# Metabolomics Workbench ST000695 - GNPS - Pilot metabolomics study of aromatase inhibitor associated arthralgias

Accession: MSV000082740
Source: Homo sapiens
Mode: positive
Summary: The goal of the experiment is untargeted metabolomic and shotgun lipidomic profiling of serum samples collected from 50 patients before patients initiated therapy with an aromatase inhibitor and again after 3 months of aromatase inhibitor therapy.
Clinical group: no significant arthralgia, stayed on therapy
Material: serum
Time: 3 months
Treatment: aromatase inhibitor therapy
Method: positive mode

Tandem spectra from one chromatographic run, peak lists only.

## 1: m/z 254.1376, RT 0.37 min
87.0386	7
115.0496	4
117.0604	20
145.0916	44
155.0717	7
163.0640	43
173.0845	12
191.0934	100
219.0892	83
219.1104	6
237.1204	14

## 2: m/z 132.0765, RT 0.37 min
68.0469	12
68.0545	8
69.0422	8
69.0663	12
86.0927	99
87.0510	7
87.0626	7
90.0502	100

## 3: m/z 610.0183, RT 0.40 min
112.8960	100
114.8929	83
136.9390	43
138.9401	21
218.9449	34
234.9177	28
246.7780	14
268.8299	41
270.8305	87
276.9050	23
278.8923	23
292.8716	63
294.8654	32
294.8800	16
332.8989	34
410.7878	9
434.8269	38
468.5668	30

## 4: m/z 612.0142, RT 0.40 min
112.8978	77
114.8920	32
136.9408	57
218.9431	35
234.9183	77
256.8545	32
276.8977	33
292.8767	68
307.0306	53
316.9165	100
317.9297	42
414.8990	41
415.9011	41
513.7625	30
513.8696	76
513.8991	29
554.8563	55
562.7765	40

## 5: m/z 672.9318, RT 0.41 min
112.8973	25
114.8929	41
136.9392	27
234.9181	29
268.8311	35
276.9065	23
278.8976	45
292.8755	48
294.8730	100
296.8673	34
410.7872	22
434.8372	36
476.8146	21
492.8003	28
508.7619	24
532.8144	23
572.8234	21
574.8201	55

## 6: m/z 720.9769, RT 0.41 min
112.8962	37
270.8216	31
278.8911	25
292.8756	56
294.8710	100
316.9212	27
376.8698	29
442.7454	55
442.9119	25
458.8818	58
464.9491	63
524.7410	48
540.7016	53
540.8696	43
540.8878	62
556.8597	73
564.7574	27
622.7193	76

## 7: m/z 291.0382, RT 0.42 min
114.8971	7
136.9373	1
165.0877	3
177.0942	2
193.0356	3
209.0206	2
260.1641	10
291.0414	100

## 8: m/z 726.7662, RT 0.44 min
136.9390	73
218.9446	61
284.9700	75
292.8796	87
300.9504	65
316.9195	56
332.8926	36
382.9485	36
398.9209	52
448.9793	27
464.9408	50
472.8472	25
480.9270	69
528.8477	35
530.8356	100
546.8071	27
546.9575	94
628.8329	44

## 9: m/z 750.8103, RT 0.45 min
136.9391	10
218.9458	9
234.9168	8
292.8746	51
308.8513	10
316.9200	21
414.9024	17
456.8722	7
464.9367	7
472.8585	36
488.8187	14
496.9057	12
554.8382	8
554.8619	27
570.8319	56
594.8820	10
652.8294	45
750.8152	100

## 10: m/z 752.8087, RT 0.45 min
278.8989	15
292.8772	33
294.8755	87
300.9367	16
300.9488	23
310.8478	31
316.9196	40
318.9232	16
376.9396	22
392.9020	17
472.8506	37
474.8557	46
490.8289	19
496.8973	24
556.8550	75
572.8286	100
654.8194	49
654.8497	33

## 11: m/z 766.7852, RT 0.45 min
234.9152	23
292.8737	87
294.8800	11
308.8448	16
316.9222	20
332.8873	16
406.8056	7
472.8570	25
488.8299	53
496.9049	35
512.8701	8
570.8143	9
570.8345	44
586.8090	56
594.8668	11
602.7698	29
668.8073	46
766.7856	100

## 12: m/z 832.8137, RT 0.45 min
218.9419	12
276.8956	11
292.8773	36
308.8509	14
316.9206	33
332.8907	9
456.8700	18
472.8586	37
480.9178	10
496.9088	8
538.8818	7
554.8597	40
570.8199	11
570.8393	11
636.8641	8
652.8356	40
734.8383	48
832.8189	100

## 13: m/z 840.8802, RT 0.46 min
218.9419	16
234.9165	12
300.9425	29
316.9213	35
382.9501	8
398.9235	17
464.7954	9
464.9521	30
480.9236	43
496.8909	11
546.9545	10
562.9295	47
578.8985	39
660.9066	46
676.8763	14
742.7323	11
742.9132	53
840.8856	100

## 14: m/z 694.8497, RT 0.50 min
136.9370	11
138.9367	17
176.8723	7
218.9425	11
234.9085	11
316.9268	17
318.9082	9
318.9235	26
334.8918	18
340.8758	43
414.8948	10
416.9009	10
496.8920	65
536.8286	9
596.8504	12
596.8776	42
634.8159	56
694.8427	100

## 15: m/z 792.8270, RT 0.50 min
136.9420	26
316.9247	98
318.9112	16
318.9257	21
332.8932	22
414.9072	24
416.8822	18
425.1298	27
426.1405	18
496.8967	33
536.8375	41
594.8756	22
596.8370	29
596.8691	56
612.8517	88
694.8386	31
732.7581	24
792.8221	100

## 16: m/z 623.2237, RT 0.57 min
219.1723	3
220.1746	6
237.0830	3
283.0510	1
325.0944	13
337.0948	8
387.1744	2
388.1833	1
404.1971	3
409.1559	2
410.1686	1
425.1292	2
425.1424	3
427.1404	1
428.1529	1
623.2228	100

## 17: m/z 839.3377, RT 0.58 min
425.1349	40
453.1666	100
839.3351	12

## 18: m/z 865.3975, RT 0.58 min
411.1710	14
425.1259	27
425.1354	15
425.1463	50
451.1275	10
453.1620	100
453.1879	29
478.2607	5
479.1660	51
479.1815	15

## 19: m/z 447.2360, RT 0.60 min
59.0626	26
91.0596	15
105.0338	8
105.0728	20
106.0378	24
117.0683	13
118.0741	21
134.0996	23
135.0959	9
194.1161	100
195.1199	68
196.1274	25
224.1218	18
225.1092	66
226.1106	35
253.0858	31
253.1124	72
429.3074	8

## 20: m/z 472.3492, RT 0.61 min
107.0918	9
111.0879	17
139.0715	11
181.0856	100
182.0897	27
203.1396	13
292.2086	77
293.2476	15
337.2276	12
337.2367	21
373.3098	9
401.3023	18
419.3027	23
437.3240	99
454.2692	29
455.3257	35
455.3490	71
472.3428	89

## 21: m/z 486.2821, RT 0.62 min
59.0527	9
89.0610	4
100.1096	14
145.1230	11
189.1459	5
469.3364	23
486.2850	100

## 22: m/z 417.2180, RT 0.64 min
119.0858	77
120.0895	49
121.0929	13
135.0787	5
399.2039	3
417.2166	100

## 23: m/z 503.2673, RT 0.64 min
59.0648	100
70.0688	26
88.0768	32
119.0875	32
416.2041	31
437.1818	24

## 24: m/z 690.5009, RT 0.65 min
89.0606	14
119.0842	27
145.1268	24
147.1014	6
249.1706	12
415.2190	86
417.2009	20
432.2353	28
437.1929	61
438.1995	67
453.1574	55
454.1675	100
673.4702	70

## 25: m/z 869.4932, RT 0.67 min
453.1667	38
454.1704	58
455.1682	100
455.2888	17

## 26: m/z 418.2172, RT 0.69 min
107.0832	3
119.0844	58
120.0891	50
121.0916	21
122.0951	3
135.0766	7
136.0831	6
221.1186	2
400.2031	5
401.1950	15
401.2252	3
418.2188	100

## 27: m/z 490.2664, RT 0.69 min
119.0845	8
134.0945	14
194.1169	39
224.1108	9
252.0970	14
445.2122	100
473.2094	14

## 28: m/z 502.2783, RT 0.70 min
88.0762	14
119.0842	9
135.0828	1
415.2044	12
431.3502	2
502.2766	100

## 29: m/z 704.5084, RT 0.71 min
101.0936	4
133.0862	2
159.1362	7
189.1547	3
261.2004	3
288.2944	7
289.1373	3
289.2873	3
415.2017	8
415.2164	4
432.2530	14
434.2411	7
437.1831	3
438.1979	16
454.1553	10
454.1835	3
687.4979	4
704.5047	100

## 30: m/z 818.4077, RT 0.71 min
119.0845	9
281.1373	5
387.1917	20
404.2094	4
415.2113	100
432.2344	51

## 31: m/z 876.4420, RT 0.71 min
119.0848	7
194.1165	19
415.2114	63
416.2148	5
432.2374	31
445.2109	100
460.2684	11
461.2709	19
462.2685	22
859.4129	8

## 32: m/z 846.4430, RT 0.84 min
119.0854	9
281.1380	6
415.2108	100
432.2375	30
846.4399	11

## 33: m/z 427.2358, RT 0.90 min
59.0630	34
307.1886	2
363.3124	2
392.2846	2
410.2821	3
427.2349	100

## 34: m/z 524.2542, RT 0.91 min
331.1349	7
387.1927	6
395.0980	15
433.1518	8
451.1620	100
507.2244	9
524.2491	13

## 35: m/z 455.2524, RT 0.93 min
59.0630	24
165.0898	3
438.2365	1
438.3290	1
453.7300	1
455.2535	100

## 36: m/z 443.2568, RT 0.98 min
59.0629	33
119.0863	13
120.0881	6
135.0768	2
207.1028	2
263.1272	1
264.1311	3
371.3247	1
389.3397	3
398.1911	7
398.2030	2
407.3516	2
443.2601	100

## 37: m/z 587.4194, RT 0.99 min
59.0510	7
89.0576	4
133.0870	5
147.1059	5
159.1370	3
195.0275	2
203.1608	4
205.1395	4
217.1751	4
299.1457	2
300.1454	4
371.2283	4
453.1628	4
471.1200	8
495.3278	3
570.4515	3
578.9072	20
587.4250	100

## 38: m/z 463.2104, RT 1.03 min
59.0636	23
120.0949	4
195.0437	5
195.1225	5
463.2090	100

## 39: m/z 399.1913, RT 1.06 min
59.0654	8
83.0526	10
119.0845	40
129.0662	7
135.0744	6
147.0717	6
173.0995	7
199.0728	15
235.1463	16
256.9672	13
287.0652	12
287.0775	9
299.1533	12
299.1694	4
338.9724	35
339.1854	9
343.1349	100

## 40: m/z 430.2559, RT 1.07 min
133.0643	100
251.1276	97
263.1224	6
279.1226	9
279.1311	8
385.1957	17
395.1914	8
413.1873	24
413.2157	5
413.2780	21
430.2574	82

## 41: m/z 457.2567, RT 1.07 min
59.0625	19
133.0975	9
135.0841	4
161.1317	14
177.1222	2
180.9792	3
198.9906	1
232.9821	2
276.9482	5
314.9841	3
337.2045	16
355.2138	20
376.9765	2
397.2171	5
404.3203	2
423.2274	4
440.2778	6
457.2556	100

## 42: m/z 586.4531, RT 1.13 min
59.0504	2
103.0899	1
115.1088	2
133.0846	2
159.1398	3
173.1542	4
217.1799	4
231.1853	1
272.1486	1
299.1360	15
300.1434	18
371.2198	5
389.3564	2
392.2091	4
569.1951	1
569.4250	18
584.5706	1
586.4509	100

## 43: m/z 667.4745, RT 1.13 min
89.0597	4
159.1329	3
473.2687	16
650.3119	5
658.9738	8
667.4760	100

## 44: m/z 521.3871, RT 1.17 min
59.0597	46
101.0926	60
159.1381	100
503.4208	89
504.2413	89

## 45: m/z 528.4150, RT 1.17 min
89.0624	10
133.0848	10
349.3069	7
371.2210	32
371.2384	22
457.3715	5
493.3883	30
493.4156	8
511.3893	72
528.4111	100

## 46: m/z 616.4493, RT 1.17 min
89.0617	1
104.1096	1
133.0853	5
147.1009	3
249.1724	3
459.2750	1
459.2917	4
599.4394	18
616.4529	100

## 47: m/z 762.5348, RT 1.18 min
133.0885	5
159.1328	5
265.1534	5
349.2573	8
591.3550	22
762.5362	100

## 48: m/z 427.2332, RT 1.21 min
59.0623	100
100.1097	7
119.0881	9
133.0672	6
160.1173	10
232.9902	15
324.3222	9
367.1528	5
367.2238	12
410.2762	19
410.2987	10

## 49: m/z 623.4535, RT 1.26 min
59.0500	8
101.0977	20
249.1727	16
614.9377	100

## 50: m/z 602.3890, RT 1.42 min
104.1088	5
184.0715	11
526.3329	5
544.3365	100
602.3881	11

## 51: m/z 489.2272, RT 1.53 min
59.0647	28
105.0696	3
429.1416	7
489.2226	100

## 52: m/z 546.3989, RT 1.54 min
133.0862	6
184.0728	100
291.2313	9
403.2278	11
528.3405	12
529.3701	50

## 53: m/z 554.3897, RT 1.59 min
184.0734	42
496.3379	100
554.3910	13

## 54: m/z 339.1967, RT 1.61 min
98.9763	9
133.0651	58
158.9946	18
189.1293	100
279.0494	7

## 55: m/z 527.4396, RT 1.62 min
59.0630	29
104.1044	2
184.0690	5
327.2039	15
328.2067	10
333.3222	3
507.1661	4
527.4418	100

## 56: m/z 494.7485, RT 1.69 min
104.1045	9
125.0031	5
184.0720	71
229.0026	22
300.2877	100
435.1654	54
477.2141	33
477.3673	6

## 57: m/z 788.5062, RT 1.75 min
104.1091	3
472.0679	1
475.2224	1
478.2582	1
482.7274	2
490.0696	1
496.3311	3
518.3183	3
518.3339	3
534.2713	5
534.2928	13
594.3962	1
624.9313	1
639.2251	3
661.4007	1
728.3142	18
770.4536	2
788.5052	100

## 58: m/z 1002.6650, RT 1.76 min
184.0745	1
459.2374	1
478.3169	4
496.3420	7
510.3535	1
518.3170	4
534.2944	2
754.9742	1
991.6746	21
1002.6584	100

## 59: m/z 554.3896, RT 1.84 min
184.0727	11
478.3298	6
496.3401	100
554.3932	10

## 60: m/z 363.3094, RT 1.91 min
59.0643	9
89.0623	25
133.0841	29
141.0026	5
195.1223	74
195.2213	6
198.9780	6
243.1204	9
260.0049	4
281.2302	9
303.2142	100
321.2282	7
327.2326	17
